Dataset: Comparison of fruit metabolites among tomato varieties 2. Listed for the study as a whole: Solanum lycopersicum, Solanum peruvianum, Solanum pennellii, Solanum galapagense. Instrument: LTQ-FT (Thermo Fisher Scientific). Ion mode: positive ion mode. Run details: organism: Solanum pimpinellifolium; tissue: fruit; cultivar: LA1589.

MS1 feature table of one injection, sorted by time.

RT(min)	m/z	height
13.27	298.114	4.2e4
13.27	171.076	1.9e4
13.27	324.207	1.1e4
13.30	469.354	2.0e4
13.30	810.432	1.4e4
13.30	842.285	1.2e4
13.30	813.262	1.1e4
13.30	391.284	1.0e4
13.30	812.293	1.0e4
13.30	215.139	9.5e3
13.33	379.038	4.6e4
13.33	376.042	2.1e4
13.33	276.053	1.3e4
13.33	610.294	8.9e3
13.35	318.101	4.5e4
13.35	417.142	1.8e4
13.35	543.192	7.1e3
13.38	346.149	2.7e4
13.38	406.127	2.5e4
13.38	434.169	1.5e4
13.38	1101.634	5.4e3
13.40	286.092	3.9e4
13.40	434.142	7.7e3
13.40	810.948	5.7e3
13.43	542.193	5.6e4
13.43	236.184	3.5e4
13.43	782.264	1.0e4
13.43	380.042	5.7e3
13.46	346.150	7.5e4
13.46	1119.723	9.6e3
13.46	239.212	9.2e3
13.48	541.280	1.3e4
13.51	380.032	9.3e4
13.51	620.212	5.5e4
13.51	266.233	2.8e4
13.54	298.114	4.1e4
13.54	177.102	3.7e4
13.54	378.039	2.3e4
13.54	252.217	1.1e4
13.57	218.129	3.5e4
13.57	382.029	1.1e4
13.57	610.211	8.6e3
13.59	382.152	6.8e4
13.59	171.076	1.8e4
13.59	434.123	1.1e4
13.62	631.198	3.7e4
13.62	464.158	2.4e4
13.62	1495.788	1.1e4
13.62	612.207	9.0e3
13.64	609.270	6.3e4
13.64	267.144	3.3e4
13.64	294.264	2.7e4
13.64	142.097	2.3e4
13.64	195.088	1.7e4
13.64	288.054	1.7e4
13.64	666.205	1.2e4
13.70	208.100	2.7e4
13.70	390.085	2.4e4
13.70	336.311	1.9e4
13.70	277.092	9.6e3
13.75	355.102	1.4e4
13.75	143.118	1.1e4
13.77	370.153	4.1e4
13.77	142.097	2.6e4
13.77	811.435	5.9e3
13.77	680.247	5.4e3
13.80	409.111	3.2e4
13.80	388.181	2.4e4
13.80	680.220	2.2e4
13.80	198.185	1.7e4
13.80	416.213	1.4e4
13.80	251.139	1.0e4
13.80	391.284	9.4e3
13.80	224.186	8.4e3
13.80	376.045	8.3e3
13.83	580.169	6.1e4
13.83	811.918	2.8e4
13.83	171.076	1.8e4
13.86	540.612	3.1e4
13.86	810.397	2.8e4
13.86	323.127	2.4e4
13.86	279.101	2.1e4
13.86	464.133	1.4e4
13.86	252.217	1.3e4
13.86	811.382	7.2e3
13.89	272.095	5.9e4
13.89	379.038	5.1e4
13.89	377.042	4.4e4
13.89	251.139	3.6e4
13.89	442.137	1.6e4
13.92	427.206	2.2e4
13.92	266.232	2.2e4
13.94	434.148	7.6e4
13.94	566.153	3.8e4
13.94	308.001	1.3e4
13.94	286.071	7.7e3
13.97	427.207	6.3e4
13.97	625.803	3.9e4
13.97	470.357	5.9e3
14.00	328.139	2.4e4
